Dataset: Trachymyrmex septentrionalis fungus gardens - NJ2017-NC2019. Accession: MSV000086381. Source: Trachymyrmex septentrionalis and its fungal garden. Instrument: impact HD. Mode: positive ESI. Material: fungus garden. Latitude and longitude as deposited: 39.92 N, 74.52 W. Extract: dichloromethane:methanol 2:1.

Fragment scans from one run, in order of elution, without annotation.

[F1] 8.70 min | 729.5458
317.202 | 10%
319.214 | 25%
321.231 | 11%
377.315 | 6%
431.286 | 9%
433.302 | 100%
434.306 | 23%
435.306 | 5%
685.437 | 77%
686.440 | 43%
687.439 | 11%
726.561 | 5%
727.533 | 47%
729.545 | 61%

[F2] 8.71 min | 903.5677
459.214 | 3%
460.221 | 10%
461.226 | 4%
492.249 | 9%
493.251 | 3%
505.223 | 6%
515.241 | 6%
516.241 | 2%
519.236 | 14%
520.244 | 46%
521.248 | 14%
522.249 | 3%
547.268 | 4%
548.273 | 9%
549.282 | 3%
575.263 | 12%
576.268 | 6%
591.258 | 3%
593.277 | 6%
594.281 | 3%
605.277 | 2%
606.283 | 40%
607.284 | 17%
608.286 | 3%
635.284 | 7%
636.287 | 3%
661.301 | 7%
662.308 | 4%
703.349 | 2%
825.529 | 5%
885.558 | 26%
886.560 | 25%
887.565 | 10%
888.569 | 3%
901.552 | 4%
903.567 | 100%

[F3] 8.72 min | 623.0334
247.917 | 4%
267.928 | 4%
269.925 | 7%
289.931 | 6%
291.924 | 5%
309.947 | 4%
311.286 | 5%
311.938 | 5%
329.950 | 4%
331.942 | 11%
333.943 | 6%
351.949 | 8%
353.948 | 5%
393.962 | 15%
413.973 | 17%
415.965 | 15%
455.984 | 16%
457.977 | 9%
475.987 | 18%
477.986 | 39%
540.005 | 94%
541.002 | 9%
558.014 | 29%
620.442 | 4%
620.498 | 6%
620.605 | 4%
620.704 | 27%
621.516 | 5%
623.030 | 100%

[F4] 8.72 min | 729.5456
317.198 | 11%
319.216 | 31%
320.218 | 7%
321.229 | 15%
377.309 | 7%
431.286 | 20%
432.292 | 11%
433.302 | 100%
434.304 | 39%
435.304 | 8%
685.440 | 67%
686.441 | 33%
687.441 | 9%
727.529 | 41%
727.674 | 4%
729.543 | 72%

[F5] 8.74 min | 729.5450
137.108 | 5%
317.198 | 4%
319.213 | 32%
320.219 | 9%
377.313 | 6%
378.320 | 5%
431.285 | 14%
432.291 | 5%
433.303 | 100%
434.307 | 28%
435.308 | 4%
685.437 | 66%
686.437 | 32%
687.439 | 16%
698.561 | 4%
727.533 | 27%
727.619 | 9%
729.548 | 80%

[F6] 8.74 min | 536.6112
124.065 | 1%
208.189 | 4%
237.101 | 2%
251.109 | 2%
256.250 | 11%
264.253 | 2%
281.283 | 3%
282.268 | 22%
283.267 | 3%
284.282 | 3%
284.323 | 4%
296.318 | 3%
299.293 | 2%
311.284 | 10%
323.138 | 2%
478.493 | 5%
518.529 | 2%
519.520 | 2%
520.504 | 2%
533.330 | 2%
533.457 | 3%
534.449 | 2%
534.486 | 3%
536.611 | 100%

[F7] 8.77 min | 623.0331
268.912 | 4%
289.931 | 8%
290.921 | 5%
331.948 | 7%
333.939 | 5%
351.953 | 4%
391.970 | 4%
393.963 | 15%
411.976 | 4%
413.970 | 9%
414.953 | 4%
415.965 | 14%
455.982 | 20%
456.986 | 4%
457.984 | 7%
475.993 | 20%
477.987 | 34%
478.982 | 4%
540.003 | 75%
541.010 | 17%
558.011 | 22%
559.018 | 4%
620.478 | 4%
620.532 | 5%
620.704 | 20%
621.303 | 4%
621.389 | 6%
621.422 | 5%
621.496 | 6%
623.033 | 100%

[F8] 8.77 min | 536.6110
91.024 | 2%
208.189 | 4%
237.096 | 2%
256.250 | 14%
257.257 | 2%
281.284 | 4%
282.269 | 23%
283.269 | 4%
284.282 | 3%
284.323 | 4%
299.294 | 5%
311.284 | 10%
336.320 | 3%
478.492 | 8%
479.498 | 2%
520.500 | 2%
533.345 | 2%
533.474 | 4%
534.369 | 3%
534.478 | 2%
536.611 | 100%

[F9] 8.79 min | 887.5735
459.213 | 1%
487.241 | 1%
515.239 | 2%
516.253 | 1%
531.234 | 1%
533.254 | 2%
534.262 | 1%
547.264 | 1%
549.256 | 1%
559.236 | 1%
575.264 | 5%
576.268 | 2%
577.265 | 1%
591.259 | 4%
592.261 | 3%
593.280 | 4%
594.275 | 3%
608.259 | 1%
609.268 | 3%
610.275 | 1%
827.549 | 2%
828.558 | 2%
829.565 | 1%
869.567 | 1%
870.573 | 1%
884.693 | 1%
885.559 | 6%
885.681 | 1%
887.573 | 100%

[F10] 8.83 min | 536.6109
123.017 | 2%
207.081 | 2%
208.187 | 2%
251.108 | 2%
256.249 | 12%
264.257 | 2%
281.279 | 2%
282.267 | 16%
283.257 | 4%
284.281 | 3%
284.321 | 4%
299.299 | 2%
311.285 | 8%
333.155 | 1%
478.493 | 6%
518.523 | 2%
521.506 | 2%
533.422 | 1%
533.460 | 2%
534.465 | 2%
534.497 | 3%
536.610 | 100%

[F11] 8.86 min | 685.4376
207.079 | 3%
225.025 | 3%
264.253 | 6%
265.245 | 6%
277.131 | 3%
282.267 | 19%
283.274 | 3%
299.054 | 3%
300.276 | 8%
355.060 | 3%
359.022 | 5%
429.078 | 3%
648.626 | 3%
666.639 | 12%
667.650 | 6%
682.598 | 4%
683.426 | 7%
683.574 | 7%
685.436 | 100%

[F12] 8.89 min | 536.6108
151.050 | 2%
207.081 | 2%
224.220 | 2%
226.201 | 3%
256.249 | 12%
262.235 | 2%
282.266 | 5%
283.251 | 7%
284.289 | 5%
284.320 | 4%
299.294 | 2%
311.286 | 9%
417.215 | 2%
478.496 | 8%
479.507 | 3%
489.276 | 2%
518.530 | 6%
519.532 | 2%
520.512 | 2%
533.313 | 2%
533.416 | 2%
533.478 | 3%
534.475 | 2%
536.612 | 100%

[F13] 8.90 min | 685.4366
264.259 | 8%
265.236 | 4%
275.147 | 4%
282.266 | 16%
283.277 | 5%
300.273 | 11%
323.130 | 4%
355.055 | 4%
359.009 | 4%
648.638 | 5%
666.653 | 5%
667.641 | 6%
682.561 | 7%
682.608 | 4%
683.327 | 6%
683.421 | 6%
683.544 | 10%
683.627 | 7%
685.436 | 100%

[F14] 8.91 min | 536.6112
88.050 | 1%
123.017 | 3%
133.075 | 1%
208.186 | 2%
256.251 | 8%
262.244 | 2%
281.093 | 1%
282.269 | 3%
283.253 | 5%
284.282 | 7%
284.315 | 1%
311.283 | 7%
367.200 | 1%
478.494 | 6%
479.494 | 1%
518.530 | 4%
519.533 | 2%
533.471 | 2%
534.500 | 3%
536.611 | 100%

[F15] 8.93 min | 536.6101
88.044 | 1%
193.063 | 1%
245.103 | 1%
256.251 | 11%
257.252 | 2%
265.098 | 1%
274.263 | 2%
275.113 | 2%
282.264 | 2%
283.252 | 4%
284.280 | 4%
284.318 | 3%
311.284 | 8%
312.293 | 2%
478.492 | 7%
518.530 | 2%
519.533 | 2%
520.507 | 1%
534.476 | 2%
536.610 | 100%

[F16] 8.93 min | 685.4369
264.260 | 4%
282.267 | 17%
300.279 | 6%
319.221 | 3%
666.643 | 8%
682.549 | 7%
683.303 | 3%
683.352 | 3%
683.575 | 7%
683.625 | 7%
685.436 | 100%

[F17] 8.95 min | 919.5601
492.216 | 6%
503.239 | 84%
504.242 | 30%
505.249 | 7%
520.251 | 8%
531.240 | 4%
535.243 | 4%
537.243 | 6%
539.249 | 4%
547.231 | 4%
591.259 | 18%
593.278 | 11%
607.259 | 14%
608.253 | 5%
622.271 | 5%
677.304 | 11%
678.299 | 5%
683.282 | 11%
815.551 | 4%
831.540 | 4%
832.546 | 16%
833.542 | 4%
859.539 | 7%
874.547 | 4%
875.570 | 5%
899.539 | 9%
901.549 | 19%
902.562 | 7%
915.565 | 4%
917.553 | 62%
917.650 | 7%
919.563 | 100%

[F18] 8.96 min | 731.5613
207.081 | 5%
319.214 | 19%
321.228 | 4%
433.303 | 100%
434.306 | 31%
435.315 | 6%
713.536 | 8%
728.585 | 8%
729.429 | 4%
729.548 | 56%
731.559 | 71%

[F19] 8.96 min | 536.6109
88.046 | 1%
123.016 | 2%
208.191 | 2%
223.074 | 1%
226.199 | 2%
237.096 | 2%
256.250 | 12%
257.256 | 1%
262.241 | 2%
264.253 | 2%
274.262 | 2%
282.269 | 3%
283.250 | 4%
284.287 | 5%
284.321 | 2%
311.284 | 10%
478.494 | 5%
488.493 | 2%
518.530 | 4%
519.531 | 2%
533.433 | 2%
533.501 | 2%
534.483 | 2%
536.610 | 100%

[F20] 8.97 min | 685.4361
264.250 | 4%
265.239 | 5%
280.253 | 4%
282.266 | 9%
648.620 | 4%
666.633 | 8%
667.636 | 5%
682.549 | 4%
683.571 | 8%
683.626 | 8%
685.435 | 100%

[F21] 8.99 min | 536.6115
208.189 | 2%
209.063 | 2%
219.086 | 2%
256.250 | 13%
262.241 | 2%
264.254 | 2%
274.259 | 2%
282.266 | 2%
283.250 | 6%
284.284 | 7%
300.281 | 2%
310.336 | 2%
311.283 | 9%
312.289 | 2%
335.172 | 2%
478.493 | 7%
488.486 | 2%
518.524 | 3%
519.539 | 2%
520.515 | 2%
533.480 | 2%
534.426 | 2%
534.466 | 2%
534.494 | 4%
536.610 | 100%

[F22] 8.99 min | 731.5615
319.216 | 21%
320.217 | 5%
433.302 | 100%
434.305 | 22%
435.318 | 9%
711.528 | 5%
729.545 | 34%
731.560 | 36%

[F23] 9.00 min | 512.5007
88.045 | 9%
95.058 | 10%
109.072 | 7%
123.015 | 8%
137.111 | 4%
223.078 | 7%
228.215 | 6%
237.094 | 6%
256.250 | 100%
257.256 | 26%
274.260 | 17%
283.250 | 69%
284.253 | 11%
296.317 | 10%
337.302 | 26%
338.305 | 9%
378.261 | 4%
450.457 | 7%
491.477 | 16%
492.481 | 11%
496.452 | 5%
509.270 | 7%
509.586 | 5%
510.282 | 4%
510.496 | 10%
512.497 | 59%

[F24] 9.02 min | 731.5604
319.213 | 11%
321.235 | 5%
433.303 | 100%
434.307 | 35%
435.311 | 9%
713.545 | 5%
729.545 | 49%
731.561 | 59%

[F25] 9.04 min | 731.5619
319.215 | 13%
321.232 | 5%
433.302 | 100%
434.305 | 37%
435.313 | 5%
713.543 | 4%
729.547 | 40%
731.560 | 61%

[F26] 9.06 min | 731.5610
319.215 | 12%
433.304 | 100%
434.307 | 31%
435.307 | 5%
729.546 | 34%
731.559 | 58%

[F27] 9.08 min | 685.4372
147.092 | 3%
264.253 | 11%
265.240 | 5%
266.242 | 3%
282.266 | 20%
283.268 | 8%
300.278 | 14%
459.326 | 4%
648.632 | 8%
649.633 | 6%
666.643 | 22%
667.650 | 10%
668.649 | 4%
682.530 | 3%
683.438 | 3%
683.569 | 4%
683.630 | 6%
685.437 | 100%

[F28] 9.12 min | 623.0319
245.921 | 4%
247.919 | 4%
274.919 | 5%
287.935 | 6%
289.930 | 6%
290.916 | 4%
331.945 | 11%
333.940 | 4%
351.951 | 8%
371.960 | 4%
393.964 | 18%
395.961 | 4%
413.970 | 14%
415.965 | 15%
455.981 | 20%
457.976 | 5%
475.990 | 18%
477.985 | 36%
478.985 | 4%
540.004 | 93%
541.009 | 12%
558.014 | 32%
620.706 | 15%
623.032 | 100%

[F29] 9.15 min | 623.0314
269.926 | 4%
289.931 | 8%
290.919 | 4%
291.924 | 5%
329.948 | 4%
331.944 | 9%
351.951 | 9%
393.966 | 19%
413.970 | 12%
415.968 | 12%
455.981 | 17%
457.979 | 4%
475.989 | 16%
477.985 | 29%
540.003 | 78%
541.003 | 10%
558.014 | 28%
620.706 | 10%
623.031 | 100%

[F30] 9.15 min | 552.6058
282.300 | 3%
283.251 | 4%
296.319 | 50%
297.325 | 13%
300.315 | 8%
301.316 | 2%
476.477 | 3%
534.598 | 7%
535.598 | 4%
536.502 | 2%
550.477 | 2%
550.629 | 24%
552.605 | 100%

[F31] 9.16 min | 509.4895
81.038 | 7%
83.054 | 7%
85.070 | 5%
93.039 | 6%
95.056 | 10%
97.073 | 10%
107.060 | 9%
109.075 | 10%
137.111 | 8%
163.126 | 22%
181.140 | 14%
228.218 | 5%
256.250 | 54%
274.261 | 5%
283.252 | 42%
284.255 | 5%
295.289 | 10%
296.320 | 5%
337.302 | 100%
338.302 | 24%
365.338 | 5%
450.457 | 4%
491.479 | 75%
492.481 | 22%
506.471 | 4%
507.326 | 8%

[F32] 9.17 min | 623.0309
125.965 | 5%
269.923 | 4%
289.933 | 4%
329.947 | 5%
331.944 | 10%
333.941 | 5%
351.950 | 5%
353.945 | 5%
391.966 | 4%
393.965 | 19%
413.970 | 13%
415.966 | 10%
455.981 | 14%
457.977 | 7%
475.991 | 19%
477.986 | 38%
478.985 | 4%
540.005 | 82%
541.007 | 8%
558.013 | 27%
620.707 | 7%
623.032 | 100%

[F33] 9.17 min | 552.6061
282.304 | 3%
296.319 | 51%
297.323 | 11%
300.317 | 4%
301.317 | 2%
476.478 | 2%
534.592 | 8%
535.598 | 3%
550.502 | 2%
550.627 | 20%
552.606 | 100%

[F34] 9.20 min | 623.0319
125.967 | 6%
289.934 | 6%
291.925 | 4%
331.945 | 13%
351.953 | 5%
373.957 | 4%
393.963 | 18%
395.958 | 5%
413.971 | 10%
415.967 | 13%
455.985 | 14%
457.975 | 5%
475.989 | 21%
477.986 | 34%
540.004 | 96%
541.006 | 10%
558.015 | 26%
623.032 | 100%

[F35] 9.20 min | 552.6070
178.067 | 2%
184.052 | 2%
268.290 | 2%
282.306 | 2%
296.320 | 46%
297.325 | 17%
298.338 | 2%
300.319 | 9%
324.353 | 2%
476.473 | 2%
534.596 | 6%
535.604 | 4%
536.593 | 2%
550.515 | 2%
550.628 | 26%
552.605 | 100%

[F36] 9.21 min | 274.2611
70.033 | 7%
88.045 | 8%
102.063 | 4%
106.059 | 10%
212.222 | 8%
230.122 | 4%
254.234 | 7%
256.250 | 19%
272.245 | 5%
274.261 | 100%

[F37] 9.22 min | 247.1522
107.032 | 9%
124.062 | 100%
125.065 | 6%
148.064 | 23%
165.092 | 11%

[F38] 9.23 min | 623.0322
289.931 | 6%
290.914 | 4%
331.942 | 9%
351.951 | 7%
373.959 | 4%
393.963 | 16%
413.972 | 7%
415.968 | 11%
455.985 | 15%
457.977 | 4%
475.989 | 16%
477.984 | 29%
540.003 | 79%
541.009 | 8%
558.015 | 30%
623.032 | 100%

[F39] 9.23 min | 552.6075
184.053 | 7%
226.938 | 3%
268.288 | 3%
282.307 | 3%
296.319 | 59%
297.323 | 8%
300.314 | 9%
534.598 | 8%
535.596 | 3%
550.627 | 29%
552.605 | 100%

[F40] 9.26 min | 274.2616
88.045 | 7%
102.062 | 4%
106.058 | 4%
148.062 | 6%
228.215 | 4%
230.125 | 7%
254.233 | 11%
256.251 | 14%
274.261 | 100%
